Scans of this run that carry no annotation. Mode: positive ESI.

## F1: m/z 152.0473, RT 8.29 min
78.999:6 | 88.004:100 | 88.023:14
97.009:49 | 100.014:9 | 111.020:13
115.964:28 | 116.972:4 | 133.975:15
138.980:11 | 152.047:64

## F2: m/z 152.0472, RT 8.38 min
78.999:6 | 79.018:6 | 88.004:100
88.023:18 | 97.010:58 | 100.014:10
111.020:16 | 115.964:30 | 116.972:4
133.975:18 | 138.980:11 | 152.047:72

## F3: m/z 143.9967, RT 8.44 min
79.018:89 | 80.016:8 | 84.960:100
88.023:43 | 89.021:7 | 91.028:8
98.060:5 | 102.970:25 | 116.972:11
120.981:12

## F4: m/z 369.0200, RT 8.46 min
123.041:5 | 135.179:1 | 137.058:1
137.906:2 | 139.060:1 | 154.078:22
181.084:2 | 182.154:1 | 196.934:5
214.945:11 | 232.958:2 | 272.966:3
274.981:10 | 276.864:2 | 293.136:1
294.874:5 | 369.024:100

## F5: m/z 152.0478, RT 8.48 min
78.999:8 | 79.018:6 | 88.004:100
88.023:23 | 97.010:54 | 100.014:12
111.020:15 | 115.964:28 | 133.975:16
138.980:10 | 152.047:58

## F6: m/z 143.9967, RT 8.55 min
79.018:80 | 80.016:5 | 84.960:100
88.023:39 | 91.028:5 | 98.060:4
102.970:23 | 116.972:14 | 120.981:11

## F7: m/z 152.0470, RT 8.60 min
78.999:7 | 88.004:100 | 88.023:16
97.010:51 | 100.014:10 | 111.020:14
115.964:29 | 133.975:15 | 138.980:12
152.047:56

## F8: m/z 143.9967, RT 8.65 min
79.018:100 | 80.016:9 | 84.960:90
88.023:49 | 91.028:8 | 98.060:6
102.970:24 | 116.972:11 | 120.981:11

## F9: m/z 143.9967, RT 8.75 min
79.018:90 | 80.016:9 | 84.960:100
88.023:41 | 89.021:6 | 91.028:9
98.060:5 | 102.970:24 | 116.972:11
120.981:11

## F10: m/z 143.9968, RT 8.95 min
79.018:100 | 80.016:10 | 84.960:92
88.023:49 | 89.021:5 | 91.028:7
98.060:6 | 100.033:6 | 102.970:23
116.972:12 | 120.981:11

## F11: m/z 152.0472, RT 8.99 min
78.999:6 | 79.018:5 | 88.004:100
88.023:18 | 97.010:51 | 100.014:8
111.020:15 | 115.964:28 | 116.972:6
133.975:16 | 138.980:10 | 152.047:57

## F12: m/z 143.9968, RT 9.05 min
79.018:100 | 80.016:8 | 84.960:75
88.023:48 | 89.021:4 | 91.028:9
98.060:5 | 102.970:17 | 116.972:10
120.981:8

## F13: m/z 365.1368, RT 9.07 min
111.863:1 | 187.953:3 | 233.921:2
235.920:12 | 243.099:3 | 276.817:1
291.155:1 | 307.152:2 | 347.184:2
365.136:100

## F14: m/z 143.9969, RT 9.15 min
79.018:100 | 80.016:11 | 84.960:78
88.023:54 | 89.021:5 | 91.028:9
98.060:4 | 100.033:5 | 102.970:20
116.972:11 | 120.981:8

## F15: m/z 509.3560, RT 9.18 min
86.096:11 | 125.000:6 | 184.073:100
266.172:21

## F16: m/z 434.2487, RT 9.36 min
97.026:3 | 108.860:4 | 137.071:23
280.161:3 | 389.191:47 | 393.008:5
434.248:100

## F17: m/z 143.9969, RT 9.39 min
79.018:100 | 80.016:9 | 84.960:55
88.023:47 | 89.021:5 | 91.028:8
100.033:4 | 102.970:14 | 116.972:9
120.981:6

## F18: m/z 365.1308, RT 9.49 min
91.039:1 | 102.856:1 | 126.052:5
141.088:1 | 146.982:14 | 163.833:1
164.992:2 | 182.117:1 | 220.099:2
229.226:1 | 240.231:3 | 247.071:12
262.212:7 | 265.080:15 | 300.004:1
307.269:7 | 347.182:2 | 365.132:100

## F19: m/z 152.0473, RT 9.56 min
78.999:6 | 88.004:100 | 88.023:13
97.010:54 | 100.014:10 | 111.020:18
115.964:29 | 116.972:5 | 133.975:16
138.980:13 | 152.047:61

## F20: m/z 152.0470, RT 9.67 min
78.999:7 | 88.004:100 | 88.023:17
97.010:56 | 100.014:11 | 111.020:24
115.964:28 | 116.972:5 | 133.975:17
138.980:13 | 152.047:54

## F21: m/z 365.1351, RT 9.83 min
87.044:11 | 135.080:1 | 138.088:1
243.100:1 | 279.061:1 | 365.136:100

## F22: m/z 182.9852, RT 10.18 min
90.948:7 | 95.049:6 | 95.085:5
99.044:5 | 113.964:100 | 118.967:11
123.080:7 | 125.060:5 | 131.974:48
137.096:4 | 141.958:19 | 159.969:25
165.091:6

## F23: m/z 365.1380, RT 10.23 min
87.044:2 | 93.884:1 | 95.085:1
133.168:1 | 178.829:1 | 269.936:1
354.129:1 | 365.136:100

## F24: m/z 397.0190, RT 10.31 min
154.078:38 | 196.934:7 | 214.945:12
272.966:7 | 274.981:24 | 353.027:13
369.024:100 | 397.019:66

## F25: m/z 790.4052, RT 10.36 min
83.049:5 | 175.015:17 | 231.078:5
275.068:9 | 331.130:96 | 387.193:100

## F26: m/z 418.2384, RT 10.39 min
83.049:11 | 101.060:18 | 111.044:33
119.085:28 | 120.089:10 | 129.055:46
135.080:5 | 147.066:24 | 175.015:33
183.102:21 | 201.112:100 | 275.068:5
329.160:16 | 331.130:86 | 387.193:42
401.217:28

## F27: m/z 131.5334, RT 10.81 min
88.004:100 | 97.010:52 | 115.964:31
116.972:7

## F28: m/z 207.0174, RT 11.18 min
80.948:8 | 83.061:17 | 115.964:60
124.087:18 | 133.975:20 | 148.087:21
165.114:100 | 165.991:8 | 166.098:20
184.001:13

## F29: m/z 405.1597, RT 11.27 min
83.048:7 | 119.024:10 | 175.016:33
227.047:5 | 293.033:42 | 349.097:100
405.161:5

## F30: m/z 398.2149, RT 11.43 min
81.019:100 | 94.026:34 | 108.042:11
119.086:39 | 120.089:20 | 122.058:7
136.074:11 | 150.089:15 | 155.081:10
164.105:10 | 165.113:21 | 192.100:12
194.115:34 | 210.110:32 | 236.126:9
275.985:6 | 282.131:9 | 370.027:33

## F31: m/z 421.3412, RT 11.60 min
126.052:23 | 141.089:6 | 146.982:100
203.044:19 | 221.055:32 | 296.295:11
318.276:21 | 321.143:86 | 363.335:23
421.340:48

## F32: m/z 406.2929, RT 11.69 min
81.019:15 | 94.026:11 | 164.105:6
205.120:5 | 207.159:5 | 234.183:5
236.162:8 | 248.162:8 | 262.177:14
278.172:4 | 290.172:18 | 292.188:6
294.167:5 | 304.188:29 | 318.204:14
365.136:16 | 388.281:7 | 406.293:100

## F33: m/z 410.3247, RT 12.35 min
81.019:13 | 221.175:12 | 250.178:100
280.188:4 | 410.326:9

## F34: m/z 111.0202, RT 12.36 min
88.004:100 | 97.010:55

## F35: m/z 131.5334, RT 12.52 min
88.004:100 | 97.010:57 | 111.020:4
115.964:32 | 116.972:7

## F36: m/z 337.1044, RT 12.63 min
89.060:26 | 90.063:8 | 107.070:1
133.086:3 | 151.097:27 | 152.100:13
337.104:100

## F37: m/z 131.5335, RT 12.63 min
88.004:100 | 97.010:55 | 111.020:4
115.964:32 | 116.972:6

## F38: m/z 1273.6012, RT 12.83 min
83.049:8 | 147.117:10 | 239.047:7
337.023:39 | 393.086:20 | 469.118:14
525.180:46 | 581.243:100 | 637.306:77

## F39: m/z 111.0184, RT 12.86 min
88.004:100 | 97.009:58

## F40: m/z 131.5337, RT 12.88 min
86.060:7 | 86.097:5 | 88.004:100
97.010:59 | 111.020:4 | 115.964:33
116.972:6

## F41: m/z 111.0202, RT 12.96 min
88.004:100 | 97.010:63

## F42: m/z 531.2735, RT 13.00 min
119.086:100 | 133.065:16

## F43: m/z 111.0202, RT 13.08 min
88.004:100 | 97.010:62

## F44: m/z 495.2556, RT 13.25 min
92.049:16 | 108.044:40 | 156.011:100
285.020:8 | 340.252:18 | 495.255:86

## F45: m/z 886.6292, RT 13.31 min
91.057:13 | 326.965:10 | 328.981:100
330.960:11 | 330.997:36 | 344.976:33
581.262:14 | 583.282:27 | 835.562:47

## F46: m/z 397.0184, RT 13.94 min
91.017:4 | 154.077:40 | 196.935:8
274.981:21 | 369.024:100 | 392.986:5
397.019:70

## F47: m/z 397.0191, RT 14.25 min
75.896:4 | 154.078:23 | 167.958:5
214.946:8 | 274.981:21 | 353.027:5
369.023:100 | 397.018:56

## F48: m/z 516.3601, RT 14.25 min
249.069:11 | 305.129:39 | 361.193:100
417.255:51 | 473.318:38

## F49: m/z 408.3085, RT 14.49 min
81.019:100 | 94.026:49 | 108.042:7
122.058:6 | 136.073:7 | 150.089:17
164.105:17 | 178.121:23 | 192.136:9
206.151:7 | 221.176:23 | 236.163:6
248.160:7 | 250.177:100 | 250.201:5
266.172:33 | 401.251:5

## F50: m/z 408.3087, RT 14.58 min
81.019:100 | 94.026:41 | 108.042:6
122.057:4 | 136.073:10 | 150.090:16
164.105:18 | 178.121:17 | 192.136:12
206.152:15 | 221.176:20 | 248.161:10
250.178:88 | 266.173:25

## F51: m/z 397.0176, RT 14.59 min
105.056:6 | 139.126:6 | 149.964:7
154.078:37 | 183.823:6 | 196.935:6
274.981:15 | 369.023:100 | 397.020:66

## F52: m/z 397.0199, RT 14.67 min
154.077:33 | 214.945:6 | 232.954:5
264.156:4 | 274.982:18 | 292.991:5
353.029:7 | 369.024:100 | 397.019:66

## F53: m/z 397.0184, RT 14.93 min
154.078:39 | 196.934:6 | 214.944:7
272.966:7 | 274.981:21 | 353.029:7
368.417:4 | 369.024:100 | 397.018:60

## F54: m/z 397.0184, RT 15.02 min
137.906:4 | 154.077:30 | 214.945:9
272.965:7 | 274.981:22 | 281.891:4
353.029:6 | 369.023:100 | 397.019:52

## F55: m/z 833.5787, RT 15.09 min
91.057:9 | 103.941:5 | 122.846:6
138.833:5 | 209.017:5 | 328.982:100
330.962:8 | 330.997:27 | 344.979:42
581.261:10 | 583.277:19 | 606.905:6
661.695:6 | 824.104:6

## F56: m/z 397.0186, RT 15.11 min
86.005:4 | 154.078:40 | 196.935:5
205.240:4 | 214.946:9 | 272.966:8
274.887:4 | 274.981:23 | 353.027:8
369.023:100 | 397.018:69

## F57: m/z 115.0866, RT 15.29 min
115.087:100 | 115.094:17 | 115.123:28
115.130:6

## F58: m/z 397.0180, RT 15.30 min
154.078:45 | 196.935:4 | 214.946:6
272.967:5 | 274.981:25 | 353.028:8
369.024:100 | 397.019:56

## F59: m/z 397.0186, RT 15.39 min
154.078:33 | 214.946:12 | 272.966:6
274.981:25 | 353.029:6 | 369.023:100
397.019:63

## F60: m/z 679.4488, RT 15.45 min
327.076:5 | 339.079:6 | 381.127:27
383.140:9 | 395.137:13 | 437.190:46
438.751:4 | 439.202:15 | 451.202:4
493.250:77 | 495.266:23 | 549.313:100
605.376:84 | 623.382:5 | 661.439:72
679.442:6

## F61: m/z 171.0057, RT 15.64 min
99.003:10 | 122.019:59 | 132.004:20
149.941:7 | 150.014:100

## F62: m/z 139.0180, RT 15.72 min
90.947:8 | 93.070:9 | 95.049:4
97.065:15 | 97.991:100 | 111.044:19
113.964:52 | 115.971:5 | 116.002:61
116.972:17 | 128.951:10 | 129.953:11
131.975:26 | 134.012:10

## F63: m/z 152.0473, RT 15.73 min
78.999:7 | 79.018:9 | 88.004:100
88.023:37 | 97.010:56 | 97.029:9
100.014:12 | 106.015:5 | 111.020:18
115.964:32 | 116.972:6 | 129.020:11
133.975:17 | 138.980:13 | 152.047:92

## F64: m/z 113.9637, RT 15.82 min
80.035:8 | 90.948:100 | 91.001:30
91.057:11 | 96.081:8 | 100.006:10
100.024:10 | 108.958:18 | 113.964:36

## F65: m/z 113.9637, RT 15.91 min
80.035:9 | 90.948:100 | 91.001:30
91.057:8 | 96.081:7 | 100.006:12
108.958:25 | 113.964:30

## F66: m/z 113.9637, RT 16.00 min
90.948:100 | 91.001:18 | 91.057:10
100.006:6 | 108.958:22 | 113.964:33

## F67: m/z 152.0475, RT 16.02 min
79.018:2 | 88.004:49 | 88.023:15
97.010:35 | 100.014:5 | 101.025:4
110.060:3 | 111.020:7 | 115.964:17
129.020:9 | 133.975:8 | 138.980:7
152.047:100

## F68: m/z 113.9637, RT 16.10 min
90.948:100 | 91.001:8 | 91.057:7
100.006:6 | 108.958:25 | 113.964:28

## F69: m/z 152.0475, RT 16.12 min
84.960:1 | 88.004:16 | 88.023:3
92.950:1 | 97.009:7 | 97.029:1
100.014:1 | 101.025:3 | 106.004:1
107.960:1 | 110.060:3 | 111.020:1
115.964:4 | 124.076:1 | 129.020:5
133.975:3 | 138.980:1 | 152.047:100

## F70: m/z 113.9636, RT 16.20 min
90.948:100 | 91.001:6 | 91.057:5
108.958:25 | 113.964:33

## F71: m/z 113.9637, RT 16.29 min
86.060:4 | 90.948:100 | 91.057:8
96.081:5 | 108.958:21 | 113.964:31

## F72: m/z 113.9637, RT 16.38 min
90.948:100 | 91.057:11 | 108.958:21
113.964:35

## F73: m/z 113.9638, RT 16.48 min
90.948:100 | 91.057:8 | 108.958:23
113.964:34

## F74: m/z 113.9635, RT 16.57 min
86.060:8 | 90.948:100 | 91.057:13
108.958:24 | 113.964:32

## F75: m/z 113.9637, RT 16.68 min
86.060:7 | 90.948:100 | 91.058:13
108.958:24 | 113.964:34

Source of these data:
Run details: a blank or control run
